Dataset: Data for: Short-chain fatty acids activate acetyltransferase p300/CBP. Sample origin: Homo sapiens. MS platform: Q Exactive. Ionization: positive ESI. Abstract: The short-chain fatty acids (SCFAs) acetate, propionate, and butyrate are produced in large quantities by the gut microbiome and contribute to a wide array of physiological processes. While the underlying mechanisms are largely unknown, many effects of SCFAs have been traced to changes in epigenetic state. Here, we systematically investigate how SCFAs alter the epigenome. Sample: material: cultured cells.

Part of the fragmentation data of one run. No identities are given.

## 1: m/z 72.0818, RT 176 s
strong (>30%): 72.0818 55.0554 56.0507
medium (5-30%): 57.0585 57.0346
weak (<5%): 52.3091

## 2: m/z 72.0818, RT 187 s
strong (>30%): 72.0818 55.0554
medium (5-30%): 57.0584 56.0505
weak (<5%): 70.0662 55.0189

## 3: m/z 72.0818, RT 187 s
strong (>30%): 72.0818 55.0554 56.0506
medium (5-30%): 57.0583 57.0346 58.0300 57.0709
weak (<5%): 58.7536 61.9450 54.0998 55.8892

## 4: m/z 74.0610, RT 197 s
strong (>30%): 74.0611
medium (5-30%): 72.0818 55.0554 56.0506
weak (<5%): 57.0584 57.0346 57.0460 58.0299 69.4407 52.5119 53.3549

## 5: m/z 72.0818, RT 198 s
strong (>30%): 72.0818 55.0554
medium (5-30%): 57.0585 70.0662
weak (<5%): 56.0508 55.0190

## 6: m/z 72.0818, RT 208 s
strong (>30%): 72.0818 55.0554
medium (5-30%): 57.0585 56.0506 70.0663
weak (<5%): 55.0191 53.0395 64.7467

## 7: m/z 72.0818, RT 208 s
strong (>30%): 72.0819 55.0554 56.0506
medium (5-30%): 57.0585 58.0297 57.0346 57.0710 57.0458 62.0778 55.0190 68.5085

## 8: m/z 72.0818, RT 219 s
strong (>30%): 72.0818 55.0553
medium (5-30%): 57.0584 70.0662 56.0505
weak (<5%): 55.0189 53.0394 65.4649

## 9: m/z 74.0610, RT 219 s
strong (>30%): 74.0611 72.0817
medium (5-30%): 56.0506 55.0553 57.0584
weak (<5%): 57.0346 57.0458 72.0456 58.0299 68.4251

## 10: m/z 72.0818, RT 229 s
strong (>30%): 72.0818 55.0553
medium (5-30%): 57.0584 70.0662
weak (<5%): 56.0505 55.0190 53.0398

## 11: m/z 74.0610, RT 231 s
strong (>30%): 74.0611
medium (5-30%): 72.0817 56.0506 55.0554 57.0584
weak (<5%): 57.0345 58.0298 57.0710 63.5226

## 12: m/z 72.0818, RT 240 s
strong (>30%): 72.0818 55.0554
medium (5-30%): 57.0584 70.0661 56.0506
weak (<5%): 55.0190 53.0395

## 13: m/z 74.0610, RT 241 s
strong (>30%): 74.0611
medium (5-30%): 72.0818 55.0553 56.0506 57.0584
weak (<5%): 58.0297 57.0346 67.0408 71.6958 65.3644

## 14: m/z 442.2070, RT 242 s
strong (>30%): 120.0814 166.0867
medium (5-30%): 157.0501 121.0848 167.0905
weak (<5%): 149.0603 131.0495

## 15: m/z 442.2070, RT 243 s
strong (>30%): 120.0813 166.0867
medium (5-30%): 121.0848 157.0498 167.0901
weak (<5%): 149.0601

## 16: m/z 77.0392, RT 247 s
strong (>30%): 63.9988 77.0394 51.0240 53.0395
medium (5-30%): 61.0116 50.0161 72.0269 66.7412

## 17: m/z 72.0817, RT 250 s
strong (>30%): 72.0818 55.0553
medium (5-30%): 57.0585 70.0662
weak (<5%): 53.0396 56.0505

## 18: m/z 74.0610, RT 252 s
strong (>30%): 74.0611
medium (5-30%): 72.0818 56.0506 55.0554 57.0584
weak (<5%): 58.0299 57.0346 57.0712 60.5079 69.7669 56.3210

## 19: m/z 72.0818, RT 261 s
strong (>30%): 72.0818 55.0553
medium (5-30%): 57.0584 56.0505
weak (<5%): 70.0661 55.0189 53.0396 50.3952 58.5346

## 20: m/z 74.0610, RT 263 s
strong (>30%): 74.0611
medium (5-30%): 72.0818 56.0506 55.0553
weak (<5%): 58.0299 57.0709 57.0583 57.0347 53.1057 60.2877 59.1687

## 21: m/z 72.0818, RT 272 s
strong (>30%): 72.0818 55.0553
medium (5-30%): 57.0585
weak (<5%): 70.0662 56.0507 55.0189 61.1904 55.8494 59.2241

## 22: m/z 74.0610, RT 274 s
strong (>30%): 74.0611
medium (5-30%): 72.0818 56.0506 55.0553
weak (<5%): 57.0584 57.0708 56.0586 58.0298 57.0345 57.0457 72.0453

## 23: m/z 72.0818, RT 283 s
strong (>30%): 72.0818 55.0554
medium (5-30%): 57.0585 56.0505 70.0661
weak (<5%): 55.0188 53.5506

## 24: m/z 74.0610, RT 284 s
strong (>30%): 74.0611
medium (5-30%): 72.0819 56.0507 55.0555
weak (<5%): 57.0584 58.0298 57.0346 56.4391 57.0459 57.0710 52.3095 50.1380

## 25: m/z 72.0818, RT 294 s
strong (>30%): 72.0818 55.0553
medium (5-30%): 57.0584 56.0505
weak (<5%): 70.0661 53.0396 57.1806

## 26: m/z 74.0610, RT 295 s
strong (>30%): 74.0611
medium (5-30%): 72.0818 55.0554 56.0506 57.0584
weak (<5%): 58.0299 57.0710 57.0345 53.0687 65.7320

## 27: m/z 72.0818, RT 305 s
strong (>30%): 72.0818 55.0553
medium (5-30%): 57.0584 70.0661
weak (<5%): 56.0506 55.0188

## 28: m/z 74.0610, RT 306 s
strong (>30%): 74.0611
medium (5-30%): 72.0818 55.0554 56.0506 57.0584
weak (<5%): 57.0346 58.0299

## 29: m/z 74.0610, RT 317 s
strong (>30%): 74.0611
medium (5-30%): 72.0817 56.0507 55.0553
weak (<5%): 58.0299 57.0583 69.4692 65.1089 59.5510 56.1685 53.2998

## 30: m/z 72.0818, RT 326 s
strong (>30%): 72.0818 55.0553
medium (5-30%): 57.0583 70.0661 56.0505
weak (<5%): 55.0189 53.0395 53.7312 53.3841
